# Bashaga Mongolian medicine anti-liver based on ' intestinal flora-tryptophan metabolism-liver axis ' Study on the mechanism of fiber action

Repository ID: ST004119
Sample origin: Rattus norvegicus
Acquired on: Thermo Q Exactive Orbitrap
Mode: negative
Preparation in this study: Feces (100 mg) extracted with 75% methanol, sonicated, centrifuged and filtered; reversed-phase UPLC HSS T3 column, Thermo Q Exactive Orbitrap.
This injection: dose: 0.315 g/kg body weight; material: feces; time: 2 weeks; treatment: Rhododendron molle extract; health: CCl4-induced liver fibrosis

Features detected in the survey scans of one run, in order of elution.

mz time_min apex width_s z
558.364 5.82 1.5e5 11 -
523.310 5.82 1.5e5 13 -
492.341 5.82 1.1e5 73 -
589.345 5.82 8.6e4 9 -
158.846 5.82 8.2e4 17 -
409.259 5.82 7.1e4 25 -
528.318 5.82 6.4e4 9 -
615.353 5.86 4.9e5 15 1
489.358 5.86 2.9e5 11 1
309.207 5.86 2.7e5 13 1
201.801 5.86 2.4e5 17 -
287.223 5.86 2.2e5 11 -
487.174 5.86 1.5e5 11 -
511.386 5.86 1.4e5 6 -
387.275 5.86 7.9e4 15 -
470.299 5.86 6.3e4 19 -
441.285 5.86 5.8e4 26 -
119.946 5.86 5.3e4 58 -
459.114 5.86 4.4e4 15 -
307.191 5.89 5.3e5 11 1
365.233 5.89 4.8e5 11 -
453.262 5.89 2.8e5 24 1
280.124 5.89 1.9e5 69 -
475.343 5.89 1.5e5 26 -
477.285 5.89 1.1e5 13 -
458.300 5.89 9.7e4 17 -
584.284 5.89 8.3e4 11 -
188.861 5.89 7.8e4 43 -
129.054 5.89 5.5e4 34 -
221.154 5.93 5.9e5 9 -
425.246 5.93 4.3e5 6 1
474.247 5.93 4.3e5 6 -
519.278 5.93 2.7e5 11 -
542.161 5.93 1.7e5 17 -
550.111 5.93 1.7e5 19 -
361.163 5.93 1.7e5 6 -
377.233 5.93 1.7e5 17 -
552.189 5.93 1.6e5 17 1
578.181 5.93 1.2e5 11 -
386.291 5.93 9.5e4 17 -
335.223 5.93 8.6e4 17 -
525.379 5.93 7.5e4 22 -
363.218 5.93 7.1e4 15 -
463.270 5.93 6.3e4 6 -
158.977 5.93 5.6e4 13 -
395.244 5.93 4.9e4 6 -
463.343 5.96 4.2e5 32 1
569.180 5.96 2.4e5 17 1
513.343 5.96 2.1e5 17 -
279.160 5.96 1.7e5 9 -
511.273 5.96 1.5e5 13 -
552.108 5.96 1.4e5 15 -
519.227 5.96 1.4e5 9 -
512.323 5.96 1.3e5 19 1
603.187 5.96 1.2e5 9 -
527.304 5.96 1.2e5 24 -
543.335 5.96 9.3e4 17 -
379.215 5.96 9.2e4 24 -
488.346 5.96 9.0e4 9 -
839.602 5.96 7.2e4 24 -
242.899 5.96 6.8e4 13 -
349.238 6.00 1.8e5 13 -
471.242 6.00 8.6e4 9 -
457.226 6.00 6.4e4 11 -
323.186 6.00 3.6e4 9 -
387.254 6.04 5.9e5 11 1
483.274 6.04 2.8e5 26 -
149.912 6.04 2.3e5 24 -
490.353 6.04 2.3e5 9 -
209.948 6.04 1.3e5 24 -
476.337 6.04 1.2e5 15 -
425.200 6.04 7.7e4 19 -
545.279 6.04 7.3e4 7 -
178.833 6.04 6.7e4 24 -
664.337 6.04 6.5e4 9 -
243.196 6.04 4.9e4 43 -
305.106 6.04 4.2e4 26 -
509.257 6.04 3.9e4 9 -
518.318 6.04 3.8e4 22 -
363.254 6.07 4.4e5 7 -
465.297 6.07 3.7e5 9 1
643.322 6.07 2.4e5 9 -
748.387 6.07 2.2e5 7 -
401.280 6.07 1.9e5 9 -
419.292 6.07 1.8e5 9 -
469.295 6.07 1.7e5 13 -
553.283 6.07 1.2e5 15 -
359.226 6.07 1.1e5 15 -
319.191 6.07 8.0e4 15 -
383.242 6.07 7.7e4 13 -
259.191 6.07 7.7e4 17 -
325.165 6.07 7.5e4 22 -
526.339 6.07 4.3e4 20 -
476.263 6.11 4.6e5 13 1
361.205 6.11 2.2e5 15 -
277.181 6.11 2.0e5 9 -
569.312 6.11 1.7e5 15 -
455.267 6.11 1.4e5 11 -
293.212 6.11 1.2e5 11 -
207.138 6.11 7.9e4 15 -
541.211 6.11 7.6e4 13 -
568.301 6.11 7.1e4 15 -
481.299 6.11 5.8e4 22 -
537.216 6.15 4.6e5 17 1
145.861 6.15 3.3e5 50 -
559.197 6.15 2.0e5 17 -
481.180 6.15 1.6e5 15 -
159.878 6.15 1.5e5 43 -
554.205 6.15 1.5e5 13 -
637.140 6.15 1.4e5 15 -
211.133 6.15 1.1e5 24 -
299.259 6.15 9.9e4 22 -
545.314 6.15 9.4e4 13 -
480.341 6.15 9.3e4 24 -
226.801 6.15 9.1e4 32 -
514.338 6.15 8.9e4 13 -
484.277 6.15 8.9e4 15 -
502.354 6.15 8.3e4 7 -
572.343 6.15 8.2e4 11 -
500.333 6.15 8.0e4 11 -
391.214 6.15 7.9e4 17 -
123.893 6.15 6.1e4 30 -
505.353 6.18 4.3e5 11 1
164.835 6.18 3.9e5 77 -
841.617 6.18 3.1e5 13 1
497.294 6.18 2.4e5 15 -
372.166 6.18 2.0e5 9 -
317.139 6.18 1.5e5 6 -
181.071 6.18 1.3e5 30 -
551.268 6.18 1.3e5 11 -
556.120 6.18 9.2e4 15 -
855.633 6.18 8.7e4 11 -
281.176 6.18 8.3e4 15 -
539.268 6.18 6.9e4 22 -
553.338 6.18 6.7e4 28 -
622.192 6.18 6.5e4 15 -
256.061 6.22 6.3e5 9 -
558.304 6.22 5.7e5 6 -
837.495 6.22 5.1e5 11 1
865.617 6.22 4.2e5 11 -
541.315 6.22 3.6e5 11 -
521.242 6.22 3.1e5 13 1
571.195 6.22 3.0e5 13 -
544.176 6.22 3.0e5 13 -
883.501 6.22 2.5e5 13 1
527.259 6.22 2.3e5 13 1
449.243 6.22 2.1e5 13 -
351.185 6.22 2.1e5 19 -
153.899 6.22 2.1e5 30 -
863.602 6.22 1.9e5 9 1
900.491 6.22 1.9e5 11 -
197.889 6.22 1.8e5 65 -
836.488 6.22 1.7e5 9 -
391.078 6.22 1.6e5 13 -
391.486 6.22 1.5e5 9 -
532.213 6.22 1.4e5 15 -
873.545 6.22 1.3e5 9 -
544.250 6.22 1.3e5 15 -
867.529 6.22 1.2e5 9 -
171.019 6.22 1.2e5 89 -
573.196 6.22 1.2e5 17 -
161.875 6.22 1.0e5 35 -
489.215 6.22 1.0e5 13 -
357.264 6.22 9.7e4 20 -
570.328 6.22 7.5e4 30 -
403.215 6.22 5.2e4 15 -
499.325 6.22 4.5e4 17 -
179.841 6.22 4.4e4 15 -
552.127 6.25 3.6e5 15 1
516.150 6.25 3.1e5 11 1
508.200 6.25 3.0e5 15 1
345.210 6.25 2.1e5 9 -
233.154 6.25 1.5e5 87 -
123.901 6.25 1.0e5 9 -
391.162 6.25 7.9e4 17 -
708.489 6.25 7.5e4 15 -
229.180 6.25 3.8e4 11 -
708.377 6.25 3.5e4 15 -
417.228 6.29 4.7e5 13 1
480.223 6.29 2.3e5 11 1
637.431 6.29 1.0e5 61 -
104.927 6.29 1.0e5 59 -
562.373 6.29 8.8e4 9 -
560.201 6.29 7.7e4 15 -
357.228 6.29 7.5e4 9 -
465.282 6.29 6.2e4 17 -
505.264 6.29 5.6e4 24 -
493.263 6.29 5.0e4 28 -
531.299 6.33 2.1e5 9 -
433.295 6.33 1.7e5 9 -
431.184 6.33 1.5e5 6 -
543.299 6.33 9.8e4 11 -
537.379 6.33 9.8e4 61 -
549.252 6.33 9.5e4 17 -
279.796 6.33 8.2e4 50 -
408.284 6.33 5.8e4 11 -
567.262 6.33 5.7e4 13 -
105.959 6.33 3.8e4 24 -
233.808 6.33 3.4e4 15 -
488.333 6.36 4.4e5 9 -
212.884 6.36 2.6e5 78 -
188.894 6.36 2.3e5 52 -
471.344 6.36 2.3e5 11 -
185.865 6.36 1.8e5 47 -
163.928 6.36 1.6e5 54 -
120.898 6.36 1.4e5 52 -
166.891 6.36 1.2e5 50 -
491.278 6.36 1.1e5 15 -
529.316 6.36 1.1e5 22 -
405.231 6.36 9.4e4 15 -
667.475 6.36 8.7e4 22 -
603.187 6.36 8.0e4 11 -
455.316 6.36 7.6e4 9 -
665.236 6.36 7.3e4 9 -
351.217 6.36 6.8e4 11 -
341.233 6.36 6.3e4 24 -
368.280 6.36 6.2e4 15 -
576.204 6.36 4.9e4 9 -
184.901 6.36 4.8e4 59 -
207.930 6.36 4.8e4 26 -
480.378 6.36 4.7e4 15 -
517.296 6.36 4.6e4 13 -
552.108 6.36 4.4e4 11 -
653.426 6.36 4.1e4 61 -
381.264 6.36 3.5e4 26 -
551.304 6.40 2.9e5 13 1
521.348 6.40 2.6e5 13 1
407.328 6.40 2.6e5 9 -
643.323 6.40 2.1e5 9 -
343.285 6.40 1.9e5 9 -
437.240 6.40 1.8e5 9 -
333.207 6.40 1.8e5 9 -
339.254 6.40 1.2e5 19 -
551.269 6.40 9.9e4 13 -
586.314 6.40 9.8e4 9 -
401.269 6.40 9.5e4 11 -
242.900 6.40 8.8e4 48 -
595.421 6.40 7.8e4 45 -
144.942 6.40 6.4e4 52 -
403.248 6.40 5.4e4 17 -
541.374 6.40 5.1e4 50 -
509.257 6.40 3.3e4 19 -
472.314 6.43 2.6e5 11 -
659.318 6.43 2.1e5 13 1
265.217 6.43 1.6e5 17 -
421.132 6.43 1.5e5 6 -
242.028 6.43 1.4e5 9 -
389.201 6.43 1.3e5 11 -
343.189 6.43 1.2e5 9 -
435.311 6.43 4.9e4 13 -
533.311 6.43 4.8e4 24 -
443.301 6.43 3.8e4 11 -
465.322 6.47 3.3e5 13 -
453.231 6.47 3.2e5 11 1
469.296 6.47 3.1e5 9 -
283.191 6.47 1.9e5 13 -
549.344 6.47 7.7e4 11 -
271.191 6.47 7.1e4 9 -
618.304 6.47 7.1e4 15 -
496.412 6.47 6.5e4 9 -
640.450 6.47 6.4e4 48 -
494.320 6.47 5.5e4 48 -
521.294 6.47 4.6e4 15 -
190.014 6.47 4.2e4 33 -
332.174 6.47 3.6e4 13 -
314.242 6.50 5.8e5 20 -
501.288 6.50 1.5e5 11 -
225.926 6.50 1.4e5 50 -
511.364 6.50 1.2e5 22 -
249.113 6.50 9.2e4 13 -
363.218 6.50 8.5e4 9 -
381.226 6.50 8.4e4 24 -
180.899 6.50 7.5e4 48 -
417.301 6.50 7.1e4 11 -
469.316 6.50 6.9e4 17 -
562.315 6.50 6.4e4 15 -
506.320 6.50 5.2e4 28 -
441.300 6.50 5.0e4 11 -
383.244 6.50 4.9e4 17 -
241.886 6.50 3.5e4 15 -
305.176 6.54 6.2e5 9 1
475.343 6.54 3.6e5 44 1
388.307 6.54 2.0e5 13 1
387.254 6.54 2.0e5 20 1
361.242 6.54 1.7e5 9 -
433.259 6.54 1.5e5 9 -
154.062 6.54 1.4e5 7 -
527.303 6.54 1.3e5 13 -
208.936 6.54 8.7e4 82 -
496.303 6.54 8.6e4 9 -
319.191 6.54 8.2e4 9 -
500.311 6.54 7.7e4 11 -
595.374 6.54 5.3e4 9 -
383.190 6.54 5.3e4 11 -
411.147 6.54 4.9e4 9 -
223.170 6.54 4.5e4 11 -
251.846 6.54 3.9e4 37 -
510.351 6.54 3.7e4 22 -
445.296 6.58 5.1e5 9 1
538.354 6.58 3.8e5 9 -
417.264 6.58 9.9e4 15 -
350.237 6.58 8.4e4 20 -
540.361 6.58 5.5e4 17 -
481.299 6.58 4.7e4 35 -
158.977 6.58 3.9e4 50 -
433.332 6.61 5.8e5 9 1
503.338 6.61 3.1e5 13 1
504.369 6.61 2.4e5 13 1
539.301 6.61 1.9e5 20 1
331.191 6.61 1.6e5 13 -
617.241 6.61 1.4e5 15 -
235.926 6.61 1.0e5 50 -
315.245 6.61 6.9e4 22 -
419.244 6.61 6.3e4 13 -
259.816 6.61 6.2e4 41 -
375.220 6.61 5.9e4 32 -
447.275 6.61 5.5e4 28 -
306.816 6.61 5.3e4 33 -
518.319 6.61 4.1e4 22 -
533.348 6.61 4.0e4 30 -
438.103 6.61 3.5e4 9 -
621.400 6.65 2.5e5 9 -
194.081 6.65 2.2e5 9 -
295.155 6.65 1.4e5 9 -
405.231 6.65 1.2e5 13 -
112.998 6.65 4.0e4 24 -
455.316 6.69 2.8e5 9 -
215.165 6.69 1.8e5 9 -
316.082 6.69 1.5e5 9 -
467.314 6.69 1.3e5 15 -
148.918 6.69 4.4e4 31 -
484.302 6.72 6.3e5 11 1
450.262 6.72 4.5e5 11 1
309.207 6.72 3.4e5 9 -
457.258 6.72 3.1e5 13 1
403.249 6.72 2.4e5 9 1
287.223 6.72 2.0e5 13 -
506.249 6.72 1.6e5 11 1
523.240 6.72 1.4e5 11 -
307.191 6.72 9.9e4 20 -
425.246 6.72 8.4e4 11 -
307.155 6.72 6.1e4 9 -
421.307 6.72 6.0e4 13 -
532.176 6.72 6.0e4 11 -
550.111 6.72 5.6e4 11 -
377.210 6.72 5.2e4 9 -
539.190 6.72 4.6e4 17 -
217.877 6.72 4.3e4 43 -
346.213 6.72 3.9e4 11 -
525.320 6.76 5.8e5 9 1
435.275 6.76 4.2e5 15 1
301.238 6.76 3.4e5 9 -
469.295 6.76 3.2e5 11 1
383.328 6.76 2.3e5 9 -
603.262 6.76 1.9e5 11 1
489.194 6.76 1.8e5 13 1
478.361 6.76 1.4e5 30 -
618.173 6.76 1.4e5 9 -
533.258 6.76 1.1e5 9 -
620.169 6.76 9.7e4 7 -
191.107 6.76 8.6e4 50 -
523.328 6.76 8.3e4 17 -
538.314 6.76 7.9e4 11 -
671.248 6.76 5.3e4 9 -
514.134 6.76 4.3e4 9 -
581.276 6.76 4.1e4 11 -
328.052 6.76 3.8e4 22 -
507.332 6.80 3.6e5 24 1
266.103 6.80 3.6e5 9 -
425.291 6.80 1.7e5 41 -
455.247 6.80 1.3e5 9 -
584.320 6.80 1.1e5 7 -
449.291 6.80 9.8e4 22 -
395.210 6.80 9.4e4 11 -
362.875 6.80 6.4e4 50 -
538.292 6.80 6.0e4 13 -
620.250 6.80 5.0e4 11 -
146.024 6.80 3.5e4 28 -
545.314 6.80 3.3e4 13 -
387.254 6.83 1.2e5 11 -
423.312 6.83 1.0e5 15 -
419.280 6.83 5.9e4 33 -
529.317 6.83 4.6e4 15 -
275.906 6.83 3.8e4 17 -
229.915 6.83 3.7e4 24 -
536.367 6.83 3.5e4 41 -
507.315 6.83 3.5e4 24 -
619.420 6.83 3.3e4 28 -
445.296 6.87 6.1e5 9 1
433.332 6.87 4.2e5 11 -
455.280 6.87 2.3e5 9 -
584.212 6.87 1.9e5 11 1
620.190 6.87 1.6e5 11 -
257.819 6.87 1.6e5 44 -
622.186 6.87 1.5e5 11 1
760.388 6.87 1.5e5 9 -
247.892 6.87 1.2e5 37 -
316.017 6.87 1.2e5 9 -
299.259 6.87 6.7e4 15 -
528.307 6.87 4.6e4 17 -
